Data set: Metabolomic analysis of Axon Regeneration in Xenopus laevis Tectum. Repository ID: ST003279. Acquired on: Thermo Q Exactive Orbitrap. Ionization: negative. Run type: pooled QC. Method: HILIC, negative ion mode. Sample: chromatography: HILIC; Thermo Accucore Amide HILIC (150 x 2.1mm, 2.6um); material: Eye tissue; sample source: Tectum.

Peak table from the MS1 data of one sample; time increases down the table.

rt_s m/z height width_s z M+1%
170 204.8710 5.6e4 17 - -
171 195.0505 8.0e5 5 - -
171 134.8945 7.1e5 4 - -
171 111.0189 6.7e5 14 - -
171 83.0238 4.0e5 3 - -
171 89.0232 3.1e5 54 - -
171 131.0343 1.6e5 13 - -
171 187.0022 1.2e5 7 - -
171 103.0137 1.1e5 10 - -
171 140.9118 6.5e4 23 - -
171 134.0350 5.2e4 34 - -
172 172.0911 5.4e5 28 1 21
172 156.0559 2.4e5 14 - -
172 136.0273 2.3e5 9 - -
172 212.9106 1.4e5 8 - -
172 133.9226 1.3e5 8 - -
172 84.0078 8.2e4 5 - -
172 144.9256 6.5e4 13 - -
172 220.8140 5.5e4 15 - -
172 169.9282 4.8e4 16 - -
173 173.0844 7.1e5 5 1 15
173 162.8381 2.2e5 20 1 14
173 132.8668 1.7e5 7 - -
173 259.8164 1.4e5 37 - -
173 130.9563 8.8e4 34 - -
173 209.0677 6.8e4 17 - -
173 381.1605 5.8e4 13 - -
173 192.8911 5.5e4 15 - -
174 189.9310 2.6e5 14 - -
174 164.0040 5.4e4 24 - -
175 134.0462 1.1e6 10 - -
175 142.9281 3.8e5 3 - -
175 158.9383 1.9e5 23 - -
175 386.0750 7.1e4 31 - -
175 151.8732 5.4e4 23 - -
176 218.1031 5.6e5 13 - -
176 140.9851 4.9e5 20 - -
176 128.9585 1.8e5 39 - -
176 131.0340 1.6e5 22 - -
176 113.0233 5.7e4 28 - -
178 185.0216 5.2e5 13 - -
178 105.0446 1.0e5 59 - -
179 71.0125 6.8e4 15 - -
180 136.0336 6.8e5 12 - -
180 84.9499 4.4e5 14 - -
181 103.0137 1.5e5 10 - -
181 196.0539 5.8e4 31 - -
183 173.1077 2.0e5 115 - -
183 134.8639 1.3e5 15 - -
183 840.5330 7.5e4 20 1 75
183 219.0133 5.7e4 23 - -
184 195.0505 8.8e5 12 - -
184 234.9874 6.4e5 20 1 6
184 185.0216 4.9e5 8 - -
184 149.0446 4.4e5 36 - -
184 850.5619 3.8e5 19 - -
184 201.1222 3.0e5 80 1 7
184 187.0023 2.3e5 23 - -
184 187.0187 1.7e5 26 - -
184 152.0223 1.2e5 25 - -
184 164.8353 7.4e4 22 - -
184 848.5460 6.2e4 25 1 65
185 173.0844 8.3e5 16 - -
185 214.0215 3.3e5 21 1 8
185 132.8668 2.9e5 24 - -
185 162.8380 2.0e5 13 - -
185 876.5774 1.1e5 21 1 52
185 300.0411 6.8e4 24 - -
185 182.9880 5.2e4 89 - -
186 134.0462 7.5e5 9 - -
186 198.8080 3.2e5 62 - -
186 824.5463 1.7e5 24 1 53
186 190.9279 1.0e5 40 - -
186 197.8023 6.5e4 6 - -
187 195.0505 8.1e5 15 - -
187 851.5652 2.1e5 19 1 33
187 826.5626 1.7e5 25 1 53
187 188.9994 8.2e4 25 - -
187 103.0025 7.1e4 27 - -
187 878.5936 6.9e4 20 1 53
187 303.0599 6.0e4 14 - -
189 136.8907 4.8e5 14 - -
189 167.8360 4.1e5 16 - -
189 156.0559 2.5e5 36 - -
189 250.9515 8.7e4 14 - -
189 287.1516 8.5e4 55 - -
189 268.1822 7.6e4 40 - -
189 265.0192 7.4e4 20 - -
189 259.9631 6.7e4 24 - -
189 232.9317 5.7e4 16 - -
190 106.0399 5.7e5 5 - -
190 83.0238 2.3e5 4 - -
190 82.9706 1.7e5 12 - -
190 103.0137 1.4e5 9 - -
190 774.5304 7.9e4 30 - -
191 105.0182 4.3e5 38 - -
191 185.0216 4.1e5 18 - -
191 171.0072 2.9e5 21 - -
191 802.5617 1.8e5 22 1 53
191 131.0342 1.0e5 5 - -
191 778.5512 7.7e4 16 - -
191 830.5932 6.4e4 17 1 58
191 795.5521 5.7e4 19 - -
192 134.0462 7.3e5 9 - -
192 249.9419 5.4e4 37 - -
193 93.0067 4.2e5 5 - -
193 115.0196 9.1e4 12 - -
193 91.0117 5.7e4 4 - -
193 172.0965 5.4e4 54 - -
194 804.5777 5.8e5 26 - -
196 111.0189 5.2e5 61 - -
196 766.5173 9.1e4 20 1 61
196 118.9258 5.2e4 6 - -
197 140.9851 4.7e5 13 - -
197 91.9977 1.1e5 27 - -
197 192.0509 8.8e4 69 - -
197 794.5491 7.3e4 24 - -
198 82.9529 1.1e6 16 - -
198 776.5462 7.1e5 26 1 43
198 84.9499 3.8e5 9 - -
198 805.5810 3.1e5 26 1 29
198 160.8410 2.2e5 10 - -
198 790.5985 9.3e4 24 1 49
200 167.8360 5.1e5 9 - -
200 172.0911 3.8e5 22 - -
200 187.1065 1.6e5 13 - -
200 136.0336 1.2e5 21 - -
201 82.9706 1.5e5 8 - -
202 106.0399 6.4e5 5 - -
202 83.0238 1.6e5 4 - -
203 105.0182 6.0e5 16 - -
203 131.0340 1.1e5 30 - -
203 115.0197 1.1e5 31 - -
204 140.9851 6.8e5 7 - -
205 172.0837 5.0e5 26 - -
205 172.0916 4.9e5 5 1 15
205 84.9499 3.5e5 5 - -
205 136.8907 3.2e5 6 - -
205 162.8381 2.9e5 5 - -
205 134.8641 1.8e5 30 - -
205 172.0939 1.3e5 5 - -
205 197.8027 9.7e4 22 - -
205 195.8055 7.0e4 8 - -
205 374.3280 5.6e4 50 - -
206 134.0462 5.1e5 15 - -
206 189.9310 2.4e5 22 - -
206 135.8938 1.1e5 7 - -
207 132.8669 2.6e5 8 - -
207 172.0642 7.5e4 14 - -
207 197.8126 7.0e4 10 - -
207 172.1089 5.5e4 17 - -
207 172.0721 4.8e4 13 - -
208 128.9585 2.2e5 15 - -
208 172.1472 5.2e4 13 - -
209 140.9851 6.1e5 5 - -
209 106.0399 5.1e5 3 - -
209 160.8412 2.7e5 7 - -
209 130.9563 1.1e5 21 - -
209 102.9556 8.7e4 10 - -
209 122.0237 6.1e4 38 - -
210 190.9279 1.3e5 16 - -
210 146.0450 6.8e4 69 - -
211 91.0113 7.4e4 12 - -
212 164.8353 9.7e4 15 - -
213 105.0182 5.3e5 4 - -
213 107.0239 5.6e4 4 - -
213 122.0349 5.4e4 26 - -
213 123.0553 4.8e4 34 - -
214 116.9274 1.2e6 7 - -
214 167.8360 6.6e5 4 - -
214 136.8908 4.6e5 15 - -
214 189.9310 3.2e5 12 - -
214 132.9225 2.8e5 10 - -
215 140.9851 7.0e5 5 - -
215 84.9499 3.5e5 10 - -
215 196.8109 2.5e5 20 - -
215 128.9585 2.3e5 7 - -
215 164.8353 1.2e5 8 - -
215 173.8283 9.9e4 16 - -
215 102.9556 8.3e4 18 - -
215 345.1837 7.7e4 9 - -
215 172.0945 7.2e4 7 - -
216 162.8382 3.2e5 12 - -
216 94.9796 1.0e5 26 - -
216 146.9377 6.2e4 49 - -
217 103.0137 1.2e5 8 - -
217 499.2667 8.7e4 23 - -
218 106.0399 8.6e5 8 - -
218 140.9851 6.8e5 6 - -
218 105.0182 6.6e5 7 1 4
218 109.0396 1.0e5 7 - -
218 568.3629 6.3e4 5 - -
219 267.0738 4.1e5 24 1 10
219 128.9585 2.2e5 17 - -
219 82.9706 1.6e5 20 - -
219 134.0349 5.9e4 17 - -
220 116.9274 1.1e6 19 - -
220 116.9198 3.2e5 12 1 8
220 135.8938 1.6e5 13 - -
222 193.8151 6.6e5 19 - -
